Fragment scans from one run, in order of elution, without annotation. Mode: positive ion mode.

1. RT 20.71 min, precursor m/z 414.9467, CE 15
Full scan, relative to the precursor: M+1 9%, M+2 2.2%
mz           I
=========================
76.107       62
95.124       91
98.974       165
107.093      72
114.915      95
256.961      1000
257.966      95
291.974      61
340.167      88
412.800      69

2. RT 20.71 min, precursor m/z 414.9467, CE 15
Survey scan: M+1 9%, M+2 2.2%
mz           I
=========================
87.997       67
122.161      62
154.930      77
216.945      106
256.961      1000
257.967      125
262.849      61
287.798      64
403.203      86
403.227      65

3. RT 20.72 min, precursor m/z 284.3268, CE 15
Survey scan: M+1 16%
mz           I
=========================
64.024       45
82.002       35
118.905      36
118.999      39
132.828      36
145.886      43
166.867      56
198.792      42
273.938      47
284.326      1000

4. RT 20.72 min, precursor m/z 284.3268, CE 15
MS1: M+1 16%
mz           I
=========================
57.964       18
133.175      27
140.000      18
140.987      20
194.955      17
243.164      40
266.218      17
268.806      56
281.742      18
284.326      1000

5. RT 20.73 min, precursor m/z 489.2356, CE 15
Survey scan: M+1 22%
mz           I
=========================
110.061      712
118.075      552
208.778      552
219.098      839
317.384      644
400.021      575
421.962      689
432.199      529
438.299      644
467.213      1000

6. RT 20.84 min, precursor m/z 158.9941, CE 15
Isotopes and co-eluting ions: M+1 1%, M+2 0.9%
mz           I
=========================
59.936       214
63.923       303
108.891      236
123.864      335
124.859      214
125.869      1000
127.051      247
140.074      326
142.110      225
155.156      259

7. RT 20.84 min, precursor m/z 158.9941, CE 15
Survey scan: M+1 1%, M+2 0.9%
mz           I
=========================
86.089       524
102.932      575
110.335      425
117.551      350
119.212      1000
135.407      475
142.671      524
145.032      425
153.768      398

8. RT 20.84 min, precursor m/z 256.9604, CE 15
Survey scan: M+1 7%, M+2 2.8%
mz           I
=========================
98.975       1000
111.081      99
120.908      97
138.831      139
158.009      262
196.091      155
205.076      200
222.013      339
232.107      106
255.118      88

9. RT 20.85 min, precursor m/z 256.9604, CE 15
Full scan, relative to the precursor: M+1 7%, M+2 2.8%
mz           I
=========================
98.974       1000
99.103       57
99.978       75
136.921      48
147.007      72
153.082      72
158.014      54
159.005      66
180.978      51
236.763      108

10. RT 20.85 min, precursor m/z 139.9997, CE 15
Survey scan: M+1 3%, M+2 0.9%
mz           I
=========================
61.964       1000
63.978       743
65.938       486
82.935       426
100.060      457
102.023      628
106.008      543
130.862      457
131.007      628
138.140      600

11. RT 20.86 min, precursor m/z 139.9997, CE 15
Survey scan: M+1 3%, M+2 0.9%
mz           I
=========================
52.165       516
52.252       549
89.259       1000
116.335      549
136.896      743

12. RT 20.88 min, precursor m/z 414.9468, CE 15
mz           I
=========================
100.894      366
105.088      373
113.155      352
171.786      304
177.101      311
256.957      746
256.962      1000
313.232      331
386.739      338
410.796      317

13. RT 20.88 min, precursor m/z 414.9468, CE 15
mz           I
=========================
98.973       129
124.091      84
163.113      96
166.854      178
196.932      97
256.960      1000
315.262      107
344.077      89
387.260      104
389.195      92

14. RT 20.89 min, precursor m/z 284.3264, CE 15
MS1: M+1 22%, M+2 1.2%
mz           I
=========================
76.911       36
83.928       39
94.065       41
122.905      30
122.927      38
126.110      33
154.099      43
213.268      31
228.752      40
284.326      1000

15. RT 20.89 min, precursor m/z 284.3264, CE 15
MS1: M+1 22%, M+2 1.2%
mz           I
=========================
144.960      16
152.891      19
168.096      16
181.200      14
226.138      16
284.326      1000

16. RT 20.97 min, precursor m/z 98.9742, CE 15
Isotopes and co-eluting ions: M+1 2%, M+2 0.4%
mz           I
=========================
62.895       500
66.060       600
79.110       500
80.068       633
84.937       867
86.009       533
92.051       500
92.072       930
96.856       1000
97.082       659

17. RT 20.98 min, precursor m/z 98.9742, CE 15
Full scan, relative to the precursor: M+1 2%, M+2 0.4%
mz           I
=========================
58.616       529
64.562       1000
67.663       582
89.150       373

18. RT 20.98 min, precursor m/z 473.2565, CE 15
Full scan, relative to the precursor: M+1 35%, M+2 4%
mz           I
=========================
108.109      547
214.948      640
240.016      1000
242.033      653
249.849      573
256.962      574
285.309      640
352.094      693
414.950      573
418.176      881

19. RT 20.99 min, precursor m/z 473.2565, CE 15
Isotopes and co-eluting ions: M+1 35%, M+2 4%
mz           I
=========================
98.974       510
202.113      1000
216.936      810
216.946      633
256.960      1000
321.116      571
374.932      551
399.766      653
404.190      959
459.007      531

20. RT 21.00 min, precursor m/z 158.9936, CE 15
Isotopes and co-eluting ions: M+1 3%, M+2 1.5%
mz           I
=========================
57.955       487
82.987       506
97.962       718
104.960      795
118.110      590
129.043      513
131.076      641
138.873      795
140.968      1000
143.037      795

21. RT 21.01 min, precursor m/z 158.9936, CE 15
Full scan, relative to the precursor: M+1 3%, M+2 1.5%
mz           I
=========================
92.080       211
94.065       408
108.020      250
142.148      1000
146.089      316
152.072      197
152.870      211

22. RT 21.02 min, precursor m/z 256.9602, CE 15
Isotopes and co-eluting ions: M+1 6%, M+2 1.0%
mz           I
=========================
98.973       1000
98.977       641
100.969      109
136.920      213
158.010      238
170.854      84
183.212      79
187.241      79
192.854      109
208.078      104

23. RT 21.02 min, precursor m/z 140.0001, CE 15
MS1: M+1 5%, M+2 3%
mz           I
=========================
53.020       566
66.896       642
76.942       962
78.885       472
81.095       736
90.903       490
103.090      1000
107.984      472
110.899      547
129.156      490

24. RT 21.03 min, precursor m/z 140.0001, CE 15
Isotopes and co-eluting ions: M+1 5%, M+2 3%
mz           I
=========================
52.668       686
83.174       771
84.751       1000
88.427       628
111.101      914
111.556      771
121.834      682
123.758      428

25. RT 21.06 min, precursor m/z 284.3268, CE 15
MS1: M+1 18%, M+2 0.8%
mz           I
=========================
86.109       32
107.973      29
138.088      40
189.918      37
228.156      62
244.929      28
247.189      33
257.829      30
269.293      32
284.325      1000

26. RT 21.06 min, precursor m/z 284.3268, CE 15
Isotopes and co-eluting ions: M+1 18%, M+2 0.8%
mz           I
=========================
139.982      33
144.923      18
146.130      13
209.113      12
211.997      39
215.112      14
225.131      13
226.139      27
274.912      18
284.326      1000

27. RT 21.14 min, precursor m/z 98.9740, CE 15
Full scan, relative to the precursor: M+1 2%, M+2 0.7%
mz           I
=========================
78.998       261
79.054       261
81.874       203
88.090       478
95.884       203
97.041       1000
97.116       275

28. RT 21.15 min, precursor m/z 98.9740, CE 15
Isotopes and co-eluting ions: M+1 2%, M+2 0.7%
mz           I
=========================
52.074       479
56.733       463
73.712       532
78.260       1000
80.675       555
86.087       677
94.910       902

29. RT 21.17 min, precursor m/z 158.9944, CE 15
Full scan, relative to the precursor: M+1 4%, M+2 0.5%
mz           I
=========================
54.013       268
55.029       488
75.110       253
86.992       268
101.104      310
106.106      1000
126.050      279
126.102      310
130.077      394
153.909      338

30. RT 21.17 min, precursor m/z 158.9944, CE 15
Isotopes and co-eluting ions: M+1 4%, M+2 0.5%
mz           I
=========================
73.001       577
107.026      769
109.040      808
117.951      615
129.137      731
130.944      1000

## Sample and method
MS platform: Waters SYNAPT G2-S
